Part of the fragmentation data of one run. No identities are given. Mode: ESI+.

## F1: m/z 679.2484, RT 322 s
Large [30-100%]	365.1360	337.1039
Medium [10-30%]	366.1431	338.1071	677.4504
Small [0-10%]	366.1053	367.1355	361.2258	334.0851	339.2003	191.1373	227.1105	382.9710	243.1637	363.1200	263.0865	191.1077	170.9343	267.0754	407.0802	155.1028	338.9978	309.1282	99.0348	513.2014	109.0662	125.0851	431.2595

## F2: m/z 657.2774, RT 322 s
Large [30-100%]	338.1064	339.1107	337.1048	343.1546	340.1125
Medium [10-30%]	344.1580	149.0602
Small [0-10%]	655.3021	339.1748	287.1003	341.1185	340.1832	287.0553	441.2575	338.7052	81.0551	173.1159	233.0813	266.0604	619.3655	322.8188	457.0644	337.0167	452.6529	648.3889	189.1147	411.0555	130.1216

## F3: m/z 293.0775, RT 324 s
Large [30-100%]	293.0739
Medium [10-30%]	149.0574	291.1895	105.0354
Small [0-10%]	212.1068	291.1658	189.1112	245.7375	265.0760	135.1197	107.0357	118.0702	240.0232	256.1880	81.0699	95.0510	127.1161	179.0975	264.0991	275.0910	105.0216	175.0754	179.0362	270.0111	290.2339

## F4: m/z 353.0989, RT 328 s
Large [30-100%]	233.0788	353.0963
Medium [10-30%]	234.0781	351.2137
Small [0-10%]	121.1035	245.1582	116.1196	333.3043	183.0939	224.0977	241.0107	307.2190	161.0910	136.1202	279.2065	223.1027	166.1007	195.0675	261.2148	264.9739	316.1025	163.0717	209.1192	291.2377	221.0479	179.0977	351.1772	245.2583

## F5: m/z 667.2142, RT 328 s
Large [30-100%]	337.1042
Medium [10-30%]	338.1082	373.2233	339.2489
Small [0-10%]	353.0947	233.0784	337.1972	355.2144	339.1097	351.2087	391.2333	665.3345	356.2189	374.2298	664.3344	315.9117	340.2688	349.1824	351.1160	354.1031	296.1755	79.0551	250.1901	351.6904	160.1169	355.0788	545.3850	133.1044

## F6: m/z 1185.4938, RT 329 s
Large [30-100%]	1185.4919
Medium [10-30%]	1125.4680	1065.4357
Small [0-10%]	1126.4639	1006.4429	1005.4532	1066.4536	285.1605	183.1211	945.3965	705.3132	503.2766	885.3960	645.3115	195.1196	179.0833	1007.4393	1067.4742	167.0820	193.1022	329.1880	825.3621	145.0987	213.1232	1127.5048	111.0491	204.0935	886.4196

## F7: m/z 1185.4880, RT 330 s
Large [30-100%]	1185.4960
Medium [10-30%]	1065.4491	1125.4633
Small [0-10%]	1126.4708	1066.4661	885.3873	1005.4328	945.4016	193.0977	1127.5022	199.1068	886.3892	174.1045	131.0838	682.7010	525.8299	1067.4688	129.0717	338.1141	945.4481	128.0563	543.3424	938.6704	946.3989	1007.4656	517.2476	1125.2694	563.2939

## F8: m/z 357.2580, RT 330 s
Large [30-100%]	357.2627
Medium [10-30%]	163.0759	355.2798
Small [0-10%]	179.1123	249.0706	94.0764	233.1652	169.0523	174.8838	280.2280	312.2863	314.6737	295.2093	233.0761	321.2785	355.1701	157.0616	167.0691	197.0773	300.1662	338.2626	151.1097	214.0965	319.0949	335.0615	348.1478	173.0058	311.2170

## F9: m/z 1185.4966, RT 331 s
Large [30-100%]	1185.4943
Medium [10-30%]	1065.4585
Small [0-10%]	1126.4655	1125.4667	885.3799	337.1002	705.3394	1125.4019	129.0717	1127.4926	219.1197	273.1713	1006.4247	765.3396	886.3892	503.2700	945.4072	1066.4531	886.4420	258.1320	942.9544	117.0713	825.3717	1005.4116	95.0046	1067.4873	193.1089	1012.3491

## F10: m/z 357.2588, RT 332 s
Large [30-100%]	357.2618
Small [0-10%]	355.2834	355.1818	163.0715	291.1153	175.9434	170.1553	189.0822	105.0365	138.0877	151.1077	277.0573	177.0189	225.1180	292.1064	91.0544	109.0997	303.0954	81.0686	286.9945	319.2188	323.2393	262.2336	355.2450	142.1626	269.0941	296.2646	320.2342

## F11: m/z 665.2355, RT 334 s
Large [30-100%]	351.1208	337.1047
Medium [10-30%]	352.1228	338.1081
Small [0-10%]	353.1219	663.4278	353.0764	662.3936	428.0811	663.3359	491.2452	337.2379	662.6198	357.1404	429.7229	186.0820	333.1465	189.0329	216.9233	319.1855	463.2540	267.1598	382.3136	133.0842	249.0708	558.3766	265.0675	327.1694

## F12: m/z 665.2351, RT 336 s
Large [30-100%]	351.1190	337.1048
Medium [10-30%]	352.1249	338.1071
Small [0-10%]	663.4393	353.1243	339.1010	519.0575	335.1253	102.0646	342.7154	272.0159	249.1588	168.9031	462.7848	217.0057	338.0254	365.1308	89.0575	177.1034	337.0237

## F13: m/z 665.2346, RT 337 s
Large [30-100%]	351.1212	337.1039
Medium [10-30%]	352.1231	663.4323	338.1093
Small [0-10%]	337.0618	353.1346	89.0591	133.0803	662.1359	177.1165	173.0970	221.1359	663.3487	353.0761	164.9334	353.2396	661.6343	239.1211	292.9024	662.4043	175.0788	149.0587	324.1640	491.1684	535.8303	102.0708	287.1636

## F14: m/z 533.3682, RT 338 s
Large [30-100%]	533.3718
Small [0-10%]	531.3583	149.0492	438.1929	327.1331	531.4240	199.1219	419.3034	220.0196	287.0723	517.8929	81.0701	188.1039	337.1221	87.0512	178.0471	232.1277	393.1260	133.0838	181.0828	531.2426	383.2176	471.1425	314.8167	323.6887	307.1234	355.0844	384.1804

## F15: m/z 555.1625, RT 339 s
Large [30-100%]	555.1674
Medium [10-30%]	553.3436	395.1394	450.2907	507.0695	538.3495	188.1021	500.3839	125.0875	190.1198	551.8404	210.1208	551.7166	552.2822	342.1464	392.1839
Small [0-10%]	189.1132	284.0839	129.0690	158.1125	210.0348	406.2752	552.0681	478.7245	258.9402	89.0563	177.1137	312.1651

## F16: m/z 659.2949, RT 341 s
Large [30-100%]	345.1805
Medium [10-30%]	346.1816	337.1030
Small [0-10%]	289.1117	346.1150	543.2313	177.1107	657.7498	136.9954	347.1817	124.0764	153.1011	657.3665	133.0870	246.1279	322.9533	345.3511	346.0346	507.6973	656.3921	343.2311	608.8759	193.1048	515.8063	87.0456	403.1878	583.3278	657.3937

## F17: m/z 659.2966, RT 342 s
Large [30-100%]	345.1802
Medium [10-30%]	337.1039	346.1837
Small [0-10%]	345.1434	177.1100	656.3947	295.2302	133.0851	643.4573	347.1890	163.0779	227.0935	419.2277	346.1427	83.0497	187.0256	529.2866	653.7312	534.6215	117.0907	233.0568	261.1593	315.1920	317.7046	288.8245	369.1470	532.6095	645.8875

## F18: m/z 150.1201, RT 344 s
Large [30-100%]	135.1035	105.0316
Medium [10-30%]	134.0987	136.1081	108.9170
Small [0-10%]	95.0474	109.0767	106.0361	135.0641

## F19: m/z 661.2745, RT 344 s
Large [30-100%]	347.1583	337.1030
Medium [10-30%]	345.1794	348.1670
Small [0-10%]	291.0965	341.2066	338.1026	235.0325	346.1809	349.1327	273.2503	203.0234	421.2212	351.1221	249.0740	339.1151	211.1387	351.2242	375.2114	658.3466	253.0893	417.2428	89.0597	199.0970	392.7452	501.8303	417.0454	615.9749

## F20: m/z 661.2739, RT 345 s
Large [30-100%]	347.1567	337.1020	345.1778
Medium [10-30%]	348.1644	659.3449	659.4023	349.2240
Small [0-10%]	344.2321	346.1804	264.2816	99.0879	291.1001	237.2222	338.1029	388.2709	603.3620	289.2261	375.1869	193.1068	658.3778	308.1209	659.0597	609.4101	176.1396	179.1477	481.2552	641.3713	204.9249

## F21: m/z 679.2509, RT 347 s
Large [30-100%]	337.1039	365.1344
Medium [10-30%]	366.1389	338.1078
Small [0-10%]	339.1103	337.2001	366.0974	335.1811	367.1429	337.2363

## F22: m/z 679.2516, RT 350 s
Large [30-100%]	337.1046	365.1366
Medium [10-30%]	338.1071	366.1396
Small [0-10%]	676.4102	676.9061	339.1102	677.4008

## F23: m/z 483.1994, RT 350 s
Large [30-100%]	483.1989
Small [0-10%]	313.2746	142.9477	188.0871	480.2149	481.2073	233.0769	365.1315	448.9183	273.1071	441.1174	105.0378	339.2968	313.3205	456.1490	140.9580	436.2076	261.1055	419.2742	305.1275	387.3661	85.0985	359.1786	158.0349	329.0242	271.9935	445.0629	480.3098

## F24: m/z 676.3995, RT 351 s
Large [30-100%]	337.1043	365.1354
Medium [10-30%]	676.4027	338.1067
Small [0-10%]	366.1399	673.9222	674.4192	333.2036	133.0871	89.0595	87.0425	317.0670	335.2154

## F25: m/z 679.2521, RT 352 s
Large [30-100%]	337.1047	365.1345
Medium [10-30%]	338.1067
Small [0-10%]	366.1341	337.0522	676.3820	339.1180	676.8997	677.4027	367.1377	338.0590	221.8722	261.1189	335.2248

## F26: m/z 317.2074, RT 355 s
Large [30-100%]	149.0589	317.2051
Medium [10-30%]	150.0625	105.0322
Small [0-10%]	151.0672	315.1882	95.0865	239.2279	283.2445	161.1217	252.1373	257.0390	147.1148	149.0206	197.0096	183.1150	161.0592	106.0339

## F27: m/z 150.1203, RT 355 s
Large [30-100%]	135.1039	105.0330
Medium [10-30%]	134.0934
Small [0-10%]	136.1090	77.0384

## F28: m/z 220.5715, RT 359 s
Large [30-100%]	105.0332	215.0213
Medium [10-30%]	197.0128	209.0670	163.0758	218.0744	212.9878	179.0000
Small [0-10%]	106.0349	198.0170	218.0486	160.9923	157.0487	170.9989	194.9791	161.9888	148.9894	117.0001	120.0467	168.9908	149.9889	163.1035	209.0294

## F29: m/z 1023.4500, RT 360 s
Large [30-100%]	365.1349
Medium [10-30%]	681.3110	366.1407	339.1573
Small [0-10%]	682.3054	340.1560	677.2932	676.2976	683.3174	1021.6365	367.1353	679.2795	371.1647	679.3494	243.1015	708.3017	200.9559	682.2188	140.0685	400.1270

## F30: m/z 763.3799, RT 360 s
Large [30-100%]	421.2313
Medium [10-30%]	365.1338	422.2362
Small [0-10%]	366.1411	321.1450	423.0895	423.2414	427.1078	163.0742	437.0818	221.0516	424.0950	417.2306	435.0906	422.0804	436.0906	760.9793	761.3979	407.2133	423.1826	203.0441	144.0778	242.2108

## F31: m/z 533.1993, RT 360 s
Large [30-100%]	362.1274
Medium [10-30%]	163.0746	503.1376	363.1309
Small [0-10%]	105.0325	399.1125	301.1083	504.1370	197.0112	521.1480	215.0225	179.0019	400.1167	319.0494	164.0795	364.1274	160.9897	381.1031	362.0498	89.0588

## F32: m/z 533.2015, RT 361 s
Large [30-100%]	362.1269
Medium [10-30%]	503.1381	163.0746	363.1290	105.0326
Small [0-10%]	399.1123	521.1481	215.0228	301.1086	179.0000	504.1386	197.0127	160.9893	522.1480	364.1268	400.1117	531.3639	319.0459	505.1426	381.0982	164.0797	106.0351

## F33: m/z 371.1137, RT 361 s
Large [30-100%]	105.0326	163.0748
Medium [10-30%]	369.1429
Small [0-10%]	164.0802	295.0529	99.0827	311.0546	293.0339	106.0364	337.0362	254.0126	109.1035	255.0195	150.9793	214.9601	113.0586	203.0184	97.0668	105.0119	148.9925	256.0093	335.2891	83.0853	168.9908	198.0894	346.2129	209.0216	277.0294

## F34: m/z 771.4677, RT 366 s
Large [30-100%]	771.4653	768.9879
Medium [10-30%]	769.4901
Small [0-10%]	133.0854	177.1124	89.0599	221.1395	728.4133	265.1643	291.2326	247.2059	760.9727	760.4704	87.0446	243.1503	121.0649	451.2317	175.0963	199.1262	102.0672	124.0809	117.0909	728.9169	165.0913	375.1997	287.1479	761.4706	85.1003

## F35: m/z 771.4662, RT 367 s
Large [30-100%]	771.4655
Medium [10-30%]	768.9875	769.4875
Small [0-10%]	133.0854	89.0600	177.1131	247.2043	291.2306	221.1370	451.2309	728.4128	760.4767	166.0899	760.9760	407.2033	121.0643	335.2597	131.0700	551.3079	87.0435	728.9099	768.4599	243.1523	639.3566	265.1626	199.1253	495.2571	117.0900

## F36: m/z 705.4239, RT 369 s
Large [30-100%]	705.4236
Medium [10-30%]	702.9446	703.4474
Small [0-10%]	133.0856	177.1111	89.0597	694.4364	365.1356	221.1369	291.2298	247.2041	694.9308	407.2062	495.2553	265.1665	243.1509	451.2291	166.0912	331.1753	363.1751	165.0885	702.4063	87.0435	507.2786	121.0629	243.1216	127.1482	662.3681

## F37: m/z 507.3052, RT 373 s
Large [30-100%]	507.3035
Small [0-10%]	133.0851	89.0585	505.3258	433.2424	85.1010	177.1131	504.8183	291.2303	165.0909	496.8141	221.1389	188.1033	166.0915	433.7471	271.1532	496.3134	504.2903	232.1278	127.1495	407.2004	199.1270	247.2053	287.1466	333.2149	121.0660	463.2567	355.2343

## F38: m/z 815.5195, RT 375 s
Large [30-100%]	815.5134
Small [0-10%]	729.4039	811.5557	133.0857	375.2036	287.1461	463.2404	89.0586	552.3040	779.4763	523.2745	730.4017	259.1144	291.2269	812.5610	639.3832	778.9630	813.5120	778.4547	331.1724	303.1451	365.0609	570.9843	812.0779	812.0018	184.1065	812.1964	213.1052

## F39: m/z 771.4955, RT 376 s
Large [30-100%]	771.4871
Small [0-10%]	685.3772	734.4371	686.3814	734.9444	768.5215	767.5400	768.9704	165.0910	230.1134	287.1491	133.0878	495.2589	261.2181	175.0959	391.1879	769.4816	507.2691	735.9468	595.3631	243.1210	244.1255	687.3811	247.2057	496.2656	186.0921	769.4088	188.0729

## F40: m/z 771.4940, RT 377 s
Large [30-100%]	771.4874
Small [0-10%]	769.4865	685.3859	89.0592	767.5292	734.4556	735.4595	595.3670	768.5344	734.9395	144.0775	475.3103	271.1533	769.3600	767.9844	391.1955	287.1395	523.2717	407.2046	303.1382	221.1392	495.2552	261.2011	341.2174	331.1693	507.2736	735.9532	767.7720

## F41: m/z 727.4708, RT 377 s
Large [30-100%]	727.4609
Small [0-10%]	385.1786	133.0856	641.3482	725.4518	724.9624	177.1104	690.9194	200.0969	89.0606	261.2198	463.2511	642.3575	435.2208	655.3670	365.1433	724.4777	199.0941	305.2518	271.1552	724.5286	571.3328	243.1235	690.4221	303.1419	613.3394	147.0908	723.4996

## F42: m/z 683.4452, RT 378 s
Large [30-100%]	385.1784	681.4326
Medium [10-30%]	386.1817	597.3282	680.4397	89.0606	366.1345	259.1135	177.1081	337.1013	419.2253	680.4747	133.0844	598.3309
Small [0-10%]	680.9309	365.1335	679.4507	319.2286	646.3928	387.1749	178.1144	254.1456	305.2435	291.2332	441.2677	338.1040	144.0779	199.1002

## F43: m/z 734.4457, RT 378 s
Large [30-100%]	734.4443	731.9677
Medium [10-30%]	732.4671
Small [0-10%]	89.0599	723.9550	188.1036	305.2448	133.0812	121.0636	379.1486	732.9075	337.1063	303.1434	731.4495	265.1679	723.4607	85.0986	122.0660	495.2608	177.1107	724.4476	166.0905	362.9240	287.1830	496.2605	705.4105	451.2102	375.1981

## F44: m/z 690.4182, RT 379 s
Large [30-100%]	690.4189
Medium [10-30%]	687.9439	688.4399
Small [0-10%]	379.1487	133.0853	89.0582	177.1108	166.0929	375.2525	85.1016	570.9995	305.2491	124.0802	337.1152	609.8386	679.4401	265.1573	451.2295	261.2176	291.2285	679.9279	362.7364	419.2180	688.3433	287.1399	362.1768	687.4460	477.5582

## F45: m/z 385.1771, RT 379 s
Large [30-100%]	385.1770
Small [0-10%]	383.2239	342.2354	143.8372	144.9749	331.1649	121.0290	343.2242	166.0658	383.1414	133.0858	303.1658	177.0894	209.1504	339.2175	361.2201	339.3568	360.2053

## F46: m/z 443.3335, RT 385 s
Large [30-100%]	443.3335
Medium [10-30%]	441.3174
Small [0-10%]	385.1783	89.0609	133.0838	144.0774	188.1088	99.1156	254.1441	317.1845	387.1699	440.7774	177.1132	85.0982	387.1461	375.1869	428.6684	385.2493	386.1942	109.0573	264.1909	129.0937	258.1781	102.0659	135.0081

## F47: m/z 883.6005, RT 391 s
Large [30-100%]	883.5996
Small [0-10%]	879.6423	880.6508	133.0870	881.5679	177.1140

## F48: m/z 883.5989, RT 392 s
Large [30-100%]	883.5991
Small [0-10%]	879.6449	880.6448	133.0846	881.6199	113.1332

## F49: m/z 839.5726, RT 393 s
Large [30-100%]	839.5732
Small [0-10%]	835.6193	836.6207	133.0877

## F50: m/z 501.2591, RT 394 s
Large [30-100%]	501.2602
Medium [10-30%]	445.1948
Small [0-10%]	498.3281	371.1236	215.0445	446.2081	401.2052	399.1922	497.8268	233.0558	327.1333	427.1833	499.2888	158.9807	499.3777	343.1288	389.1325	498.8214	428.1858	402.2108	345.1448	459.2953	315.0628	177.1133	383.1304	403.1827	127.1543	221.1425

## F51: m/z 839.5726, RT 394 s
Large [30-100%]	839.5730
Small [0-10%]	835.6249	836.6152	501.2590	502.2607

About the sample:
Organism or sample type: Homo sapiens
Instrument: maXis
Material: feces
Study: Danone fermentation study
